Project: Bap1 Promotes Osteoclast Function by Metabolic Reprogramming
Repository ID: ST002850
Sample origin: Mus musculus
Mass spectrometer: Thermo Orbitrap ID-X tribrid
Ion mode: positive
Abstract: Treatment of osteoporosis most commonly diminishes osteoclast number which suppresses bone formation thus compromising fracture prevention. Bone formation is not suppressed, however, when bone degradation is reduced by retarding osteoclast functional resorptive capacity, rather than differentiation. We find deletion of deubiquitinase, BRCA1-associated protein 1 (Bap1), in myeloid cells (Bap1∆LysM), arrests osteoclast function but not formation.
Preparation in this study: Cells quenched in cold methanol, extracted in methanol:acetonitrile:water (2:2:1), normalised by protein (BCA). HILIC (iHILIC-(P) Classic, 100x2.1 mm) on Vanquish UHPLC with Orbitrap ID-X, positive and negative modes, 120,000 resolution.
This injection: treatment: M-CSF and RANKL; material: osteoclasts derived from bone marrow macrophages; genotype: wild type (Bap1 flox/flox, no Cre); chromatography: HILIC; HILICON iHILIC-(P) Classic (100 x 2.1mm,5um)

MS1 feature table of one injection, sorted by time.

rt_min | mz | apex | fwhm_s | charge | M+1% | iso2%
8.69 | 267.107 | 1.6e4 | 21 | - | - | -
8.69 | 114.091 | 1.5e4 | 47 | - | - | -
8.69 | 279.677 | 1.4e4 | 21 | - | - | -
8.69 | 203.086 | 1.3e4 | 287 | - | - | -
8.69 | 602.826 | 1.1e4 | 13 | - | - | -
8.69 | 332.195 | 8.8e3 | 13 | - | - | -
8.69 | 680.480 | 8.8e3 | 58 | - | - | -
8.69 | 100.039 | 8.4e3 | 32 | - | - | -
8.72 | 134.118 | 4.8e4 | 24 | - | - | -
8.72 | 131.118 | 4.4e4 | 199 | - | - | -
8.72 | 528.899 | 3.8e4 | 43 | - | - | -
8.72 | 123.040 | 2.9e4 | 204 | - | - | -
8.72 | 286.685 | 1.2e4 | 21 | - | - | -
8.72 | 550.869 | 1.0e4 | 53 | - | - | -
8.72 | 278.695 | 9.7e3 | 24 | - | - | -
8.72 | 418.230 | 9.1e3 | 13 | - | - | -
8.72 | 261.194 | 9.1e3 | 11 | - | - | -
8.75 | 352.935 | 2.2e5 | 115 | 1 | 3 | -
8.75 | 229.664 | 6.4e4 | 15 | - | - | -
8.75 | 476.278 | 4.0e4 | 21 | 2 | 52 | -
8.75 | 239.967 | 2.9e4 | 87 | - | - | -
8.75 | 301.193 | 1.7e4 | 19 | - | - | -
8.75 | 574.827 | 1.5e4 | 34 | - | - | -
8.75 | 362.235 | 1.3e4 | 15 | - | - | -
8.75 | 107.060 | 1.3e4 | 53 | - | - | -
8.75 | 202.968 | 9.3e3 | 34 | - | - | -
8.78 | 146.980 | 1.4e5 | 6 | - | - | -
8.78 | 122.071 | 8.0e4 | 26 | 1 | 11 | -
8.78 | 91.029 | 5.8e4 | 118 | - | - | -
8.78 | 258.174 | 5.6e4 | 15 | 2 | 18 | -
8.78 | 144.048 | 4.3e4 | 23 | - | - | -
8.78 | 550.881 | 3.1e4 | 114 | - | - | -
8.78 | 441.570 | 2.6e4 | 13 | 3 | 70 | -
8.78 | 280.994 | 2.3e4 | 98 | - | - | -
8.78 | 552.845 | 1.9e4 | 34 | - | - | -
8.78 | 324.701 | 1.8e4 | 30 | - | - | -
8.78 | 312.701 | 1.8e4 | 17 | - | - | -
8.78 | 268.104 | 1.4e4 | 45 | - | - | -
8.78 | 726.845 | 1.4e4 | 34 | - | - | -
8.78 | 130.050 | 1.1e4 | 41 | - | - | -
8.78 | 520.772 | 1.1e4 | 13 | - | - | -
8.78 | 126.022 | 1.0e4 | 17 | - | - | -
8.78 | 100.112 | 1.0e4 | 19 | - | - | -
8.78 | 286.697 | 9.5e3 | 21 | - | - | -
8.78 | 345.206 | 8.8e3 | 24 | - | - | -
8.81 | 279.198 | 1.5e5 | 19 | 2 | 24 | -
8.81 | 222.656 | 6.6e4 | 17 | 2 | 19 | -
8.81 | 104.071 | 4.9e4 | 43 | - | - | -
8.81 | 213.098 | 3.4e4 | 64 | - | - | -
8.81 | 257.179 | 1.5e4 | 23 | - | - | -
8.81 | 230.140 | 1.3e4 | 68 | - | - | -
8.81 | 235.671 | 9.6e3 | 9 | - | - | -
8.84 | 206.152 | 2.0e5 | 11 | 2 | 23 | -
8.84 | 146.980 | 1.5e5 | 26 | - | - | -
8.84 | 122.072 | 8.8e4 | 13 | 1 | 10 | -
8.84 | 487.360 | 6.3e4 | 17 | 1 | 31 | -
8.84 | 244.184 | 4.3e4 | 17 | - | - | -
8.84 | 294.682 | 4.3e4 | 19 | 2 | 40 | -
8.84 | 428.902 | 4.0e4 | 11 | 3 | 53 | -
8.84 | 158.961 | 3.9e4 | 202 | - | - | -
8.84 | 606.488 | 1.8e4 | 11 | - | - | -
8.84 | 472.270 | 1.7e4 | 21 | - | - | -
8.84 | 519.991 | 1.2e4 | 13 | - | - | -
8.84 | 322.714 | 1.1e4 | 21 | - | - | -
8.87 | 115.087 | 1.2e5 | 13 | - | - | -
8.87 | 252.169 | 8.9e4 | 17 | 2 | 27 | -
8.87 | 124.087 | 5.9e4 | 24 | - | - | -
8.87 | 727.584 | 3.9e4 | 15 | - | - | -
8.87 | 727.384 | 3.7e4 | 15 | - | - | -
8.87 | 257.978 | 3.7e4 | 112 | - | - | -
8.87 | 727.786 | 2.8e4 | 15 | - | - | -
8.87 | 908.978 | 2.4e4 | 17 | 2 | 91 | -
8.87 | 236.938 | 1.9e4 | 129 | - | - | -
8.87 | 327.724 | 1.8e4 | 23 | - | - | -
8.87 | 374.905 | 1.6e4 | 51 | - | - | -
8.87 | 413.250 | 1.2e4 | 11 | - | - | -
8.87 | 164.067 | 1.2e4 | 39 | - | - | -
8.91 | 285.198 | 6.0e4 | 15 | 2 | 32 | -
8.91 | 258.187 | 2.9e4 | 19 | 2 | 35 | -
8.91 | 137.082 | 2.8e4 | 117 | - | - | -
8.91 | 380.215 | 2.7e4 | 23 | 2 | 31 | -
8.91 | 727.984 | 2.3e4 | 11 | - | - | -
8.91 | 293.687 | 2.1e4 | 11 | - | - | -
8.91 | 112.087 | 1.9e4 | 174 | - | - | -
8.91 | 727.183 | 1.8e4 | 19 | - | - | -
8.91 | 330.201 | 1.5e4 | 9 | - | - | -
8.91 | 110.060 | 1.4e4 | 142 | - | - | -
8.91 | 222.149 | 1.4e4 | 118 | - | - | -
8.91 | 117.066 | 1.2e4 | 85 | - | - | -
8.91 | 294.695 | 1.2e4 | 28 | - | - | -
8.91 | 329.206 | 1.1e4 | 21 | - | - | -
8.91 | 410.238 | 1.1e4 | 15 | - | - | -
8.91 | 909.728 | 9.8e3 | 13 | - | - | -
8.91 | 148.087 | 9.7e3 | 79 | - | - | -
8.91 | 307.703 | 9.6e3 | 21 | - | - | -
8.94 | 316.198 | 1.9e5 | 15 | 2 | 35 | -
8.94 | 489.262 | 5.7e4 | 9 | 2 | 41 | -
8.94 | 271.687 | 4.4e4 | 15 | - | - | -
8.94 | 95.060 | 3.0e4 | 339 | - | - | -
8.94 | 909.228 | 2.8e4 | 9 | - | - | -
8.94 | 606.321 | 2.6e4 | 11 | 3 | 62 | -
8.94 | 265.687 | 1.4e4 | 15 | - | - | -
8.94 | 300.278 | 1.1e4 | 28 | - | - | -
8.94 | 91.054 | 1.1e4 | 139 | - | - | -
8.97 | 259.176 | 1.5e5 | 19 | 2 | 24 | -
8.97 | 598.068 | 1.1e5 | 8 | 1 | 15 | -
8.97 | 251.166 | 4.3e4 | 15 | 2 | 30 | -
8.97 | 405.010 | 4.2e4 | 9 | - | - | -
8.97 | 475.252 | 2.4e4 | 13 | 2 | 41 | -
8.97 | 344.721 | 2.3e4 | 17 | 2 | 50 | -
8.97 | 581.041 | 1.9e4 | 8 | - | - | -
8.97 | 386.240 | 1.6e4 | 13 | - | - | -
8.97 | 603.024 | 1.1e4 | 9 | - | - | -
8.97 | 272.179 | 1.1e4 | 8 | - | - | -
8.97 | 329.703 | 1.1e4 | 26 | - | - | -
8.97 | 111.080 | 1.1e4 | 23 | - | - | -
8.97 | 85.076 | 1.0e4 | 110 | - | - | -
8.97 | 327.706 | 1.0e4 | 13 | - | - | -
8.97 | 301.693 | 1.0e4 | 21 | - | - | -
8.97 | 140.082 | 9.6e3 | 34 | - | - | -
8.97 | 542.366 | 9.4e3 | 15 | - | - | -
9.00 | 307.685 | 1.8e5 | 11 | 2 | 28 | -
9.00 | 76.076 | 1.3e5 | 8 | - | - | -
9.00 | 312.179 | 2.1e4 | 9 | - | - | -
9.00 | 529.291 | 2.0e4 | 11 | - | - | -
9.00 | 300.197 | 1.8e4 | 15 | - | - | -
9.00 | 427.254 | 1.5e4 | 15 | - | - | -
9.00 | 298.698 | 1.1e4 | 23 | - | - | -
9.03 | 117.102 | 7.0e4 | 8 | - | - | -
9.03 | 348.219 | 2.3e4 | 11 | - | - | -
9.03 | 276.169 | 1.6e4 | 17 | - | - | -
9.03 | 581.992 | 1.3e4 | 11 | - | - | -
9.03 | 212.188 | 9.2e3 | 17 | - | - | -
9.03 | 499.080 | 8.8e3 | 8 | - | - | -
9.06 | 149.082 | 1.1e4 | 83 | - | - | -
9.06 | 413.988 | 1.0e4 | 17 | - | - | -
9.06 | 368.228 | 1.0e4 | 15 | - | - | -
9.06 | 614.773 | 9.9e3 | 27 | - | - | -
9.09 | 123.055 | 1.3e5 | 9 | - | - | -
9.09 | 259.678 | 2.4e4 | 11 | - | - | -
9.09 | 176.974 | 8.6e3 | 17 | - | - | -
9.12 | 323.206 | 2.3e5 | 21 | 2 | 28 | -
9.12 | 604.384 | 4.4e4 | 8 | - | - | -
9.12 | 286.692 | 2.8e4 | 19 | - | - | -
9.12 | 290.269 | 2.2e4 | 275 | - | - | -
9.12 | 321.913 | 1.8e4 | 26 | - | - | -
9.12 | 264.169 | 1.8e4 | 13 | - | - | -
9.12 | 608.357 | 1.4e4 | 13 | - | - | -
9.12 | 301.152 | 1.3e4 | 9 | - | - | -
9.12 | 272.676 | 1.1e4 | 23 | - | - | -
9.12 | 710.076 | 8.6e3 | 19 | - | - | -
9.16 | 203.150 | 2.1e5 | 6 | - | - | -
9.16 | 272.190 | 4.5e4 | 30 | 2 | 24 | -
9.16 | 73.076 | 1.7e4 | 43 | - | - | -
9.16 | 321.203 | 1.1e4 | 15 | - | - | -
9.16 | 300.700 | 1.1e4 | 25 | - | - | -
9.16 | 444.271 | 8.7e3 | 13 | - | - | -
9.16 | 143.082 | 8.7e3 | 162 | - | - | -
9.16 | 285.690 | 8.4e3 | 28 | - | - | -
9.19 | 98.071 | 2.0e5 | 11 | - | - | -
9.19 | 123.055 | 1.4e5 | 10 | - | - | -
9.19 | 164.128 | 2.2e4 | 19 | - | - | -
9.19 | 287.687 | 2.2e4 | 30 | - | - | -
9.19 | 465.780 | 1.3e4 | 13 | - | - | -
9.19 | 345.201 | 9.7e3 | 17 | - | - | -
9.19 | 300.695 | 9.4e3 | 34 | - | - | -
9.19 | 432.238 | 8.6e3 | 67 | - | - | -
9.22 | 309.190 | 2.0e4 | 23 | - | - | -
9.22 | 308.195 | 1.3e4 | 23 | - | - | -
9.25 | 314.692 | 2.1e5 | 11 | 2 | 39 | -
9.25 | 115.087 | 1.6e5 | 26 | - | - | -
9.25 | 349.713 | 2.2e4 | 15 | 2 | 41 | -
9.25 | 314.195 | 1.9e4 | 15 | - | - | -
9.25 | 265.674 | 1.6e4 | 25 | - | - | -
9.25 | 388.292 | 1.4e4 | 25 | - | - | -
9.25 | 302.195 | 1.3e4 | 32 | - | - | -
9.25 | 355.732 | 1.2e4 | 13 | - | - | -
9.25 | 102.091 | 1.1e4 | 34 | - | - | -
9.25 | 424.741 | 9.7e3 | 8 | - | - | -
9.25 | 154.123 | 9.7e3 | 196 | - | - | -
9.28 | 130.109 | 8.9e4 | 42 | - | - | -
9.28 | 374.917 | 6.0e4 | 121 | - | - | -
9.28 | 189.135 | 5.4e4 | 19 | - | - | -
9.28 | 76.076 | 3.7e4 | 17 | - | - | -
9.28 | 151.626 | 3.0e4 | 11 | - | - | -
9.28 | 280.667 | 1.0e4 | 17 | - | - | -
9.28 | 459.329 | 9.4e3 | 23 | - | - | -
9.31 | 254.161 | 6.8e4 | 15 | 1 | 12 | -
9.31 | 273.684 | 1.9e4 | 23 | 2 | 31 | -
9.31 | 243.176 | 1.6e4 | 17 | - | - | -
9.31 | 307.205 | 1.1e4 | 13 | - | - | -
9.35 | 328.696 | 7.5e4 | 11 | 2 | 23 | -
9.35 | 88.112 | 4.8e4 | 21 | - | - | -
9.35 | 387.217 | 2.6e4 | 15 | 2 | 34 | -
9.35 | 393.733 | 2.4e4 | 13 | 2 | 53 | -
9.35 | 127.087 | 2.0e4 | 74 | - | - | -
9.35 | 485.344 | 1.1e4 | 21 | - | - | -
9.35 | 315.172 | 9.4e3 | 19 | - | - | -
9.38 | 98.071 | 2.4e5 | 11 | - | - | -
9.38 | 138.091 | 1.8e5 | 40 | - | - | -
